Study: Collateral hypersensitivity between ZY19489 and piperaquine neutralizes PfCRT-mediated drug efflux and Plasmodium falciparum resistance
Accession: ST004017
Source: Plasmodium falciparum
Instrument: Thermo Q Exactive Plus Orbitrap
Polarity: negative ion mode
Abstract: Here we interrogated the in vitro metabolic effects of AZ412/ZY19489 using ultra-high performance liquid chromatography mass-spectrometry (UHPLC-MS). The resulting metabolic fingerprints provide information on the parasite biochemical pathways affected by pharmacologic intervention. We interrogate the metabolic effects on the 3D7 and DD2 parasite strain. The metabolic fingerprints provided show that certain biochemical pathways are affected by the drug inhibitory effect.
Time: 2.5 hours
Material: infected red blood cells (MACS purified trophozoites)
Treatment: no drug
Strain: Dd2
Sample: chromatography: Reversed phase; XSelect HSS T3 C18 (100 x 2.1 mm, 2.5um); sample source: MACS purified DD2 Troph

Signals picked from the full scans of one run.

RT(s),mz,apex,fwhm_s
1078,262.122,1.3e5,8
1078,254.135,1.3e5,3
1078,294.133,1.1e5,9
1078,471.344,1.0e5,6
1078,466.329,9.6e4,5
1078,567.307,9.6e4,5
1078,513.318,7.6e4,6
1078,555.330,7.5e4,8
1078,541.350,6.8e4,6
1079,359.166,5.5e5,6
1079,424.092,3.3e5,7
1079,473.324,3.0e5,8
1079,346.185,3.0e5,8
1079,527.407,2.8e5,5
1079,288.163,2.5e5,6
1079,439.319,2.2e5,8
1079,450.298,2.0e5,5
1079,290.158,1.8e5,7
1079,399.251,1.7e5,7
1079,509.324,1.7e5,5
1079,611.314,1.6e5,5
1079,467.313,1.5e5,6
1079,374.178,1.5e5,6
1079,373.181,1.4e5,6
1079,345.189,1.4e5,8
1079,402.177,1.2e5,6
1079,324.122,1.2e5,6
1079,484.340,1.2e5,5
1079,494.324,1.1e5,5
1079,336.161,1.1e5,5
1079,454.328,1.1e5,7
1079,468.345,1.0e5,5
1079,520.292,9.3e4,5
1079,566.311,7.7e4,4
1079,524.371,7.6e4,7
1079,441.298,7.0e4,8
1079,483.344,6.9e4,8
1079,403.173,3.5e5,8
1079,404.169,3.1e5,8
1079,358.170,1.4e5,6
1079,483.308,1.0e5,8
1080,566.455,2.3e5,6
1080,522.355,1.5e5,6
1080,257.151,7.8e4,8
1080,497.324,7.3e4,13
1081,256.119,3.2e5,5
1081,423.288,2.3e5,11
1081,636.497,1.4e5,5
1081,307.239,9.8e4,7
1081,526.387,9.1e4,6
1081,613.157,9.0e4,6
1081,495.308,8.0e4,8
1082,471.308,1.6e5,8
1082,327.193,1.0e5,18
1082,469.365,1.7e5,8
1082,296.260,1.3e5,6
1082,612.655,1.1e5,6
1082,294.244,8.3e4,7
1082,409.344,7.6e4,7
1083,507.345,3.0e5,7
1084,370.223,1.2e5,7
1085,398.032,3.5e5,5
1085,306.193,1.2e5,19
1085,275.075,1.1e5,6
1085,254.104,9.2e4,6
1085,403.297,8.4e4,7
1085,356.281,8.4e4,9
1085,465.298,8.0e4,12
1085,321.154,1.4e5,6
1085,334.180,1.2e5,13
1085,335.147,1.2e5,6
1085,316.169,1.1e5,7
1086,286.130,1.3e5,6
1086,347.181,9.4e4,6
1086,488.288,9.4e4,5
1086,318.156,7.4e4,6
1087,385.308,6.4e5,9
1087,264.161,3.3e5,7
1087,324.182,2.2e5,8
1087,284.151,1.8e5,19
1087,271.131,1.0e5,5
1087,361.264,7.5e4,8
1088,293.115,2.0e5,5
1088,373.235,8.4e4,11
1089,254.159,9.8e4,12
1089,284.115,1.0e5,6
1090,509.361,1.8e5,6
1090,252.088,1.7e5,5
1090,293.140,2.6e5,6
1090,318.185,2.4e5,6
1090,310.239,1.5e5,6
1090,283.175,1.0e5,10
1091,300.146,9.5e4,38
1092,342.193,1.6e5,14
1092,282.244,2.7e5,7
1092,329.245,8.2e4,16
1093,343.261,4.5e5,11
1093,345.276,1.4e5,8
1093,354.285,1.2e5,7
1093,340.250,1.0e5,6
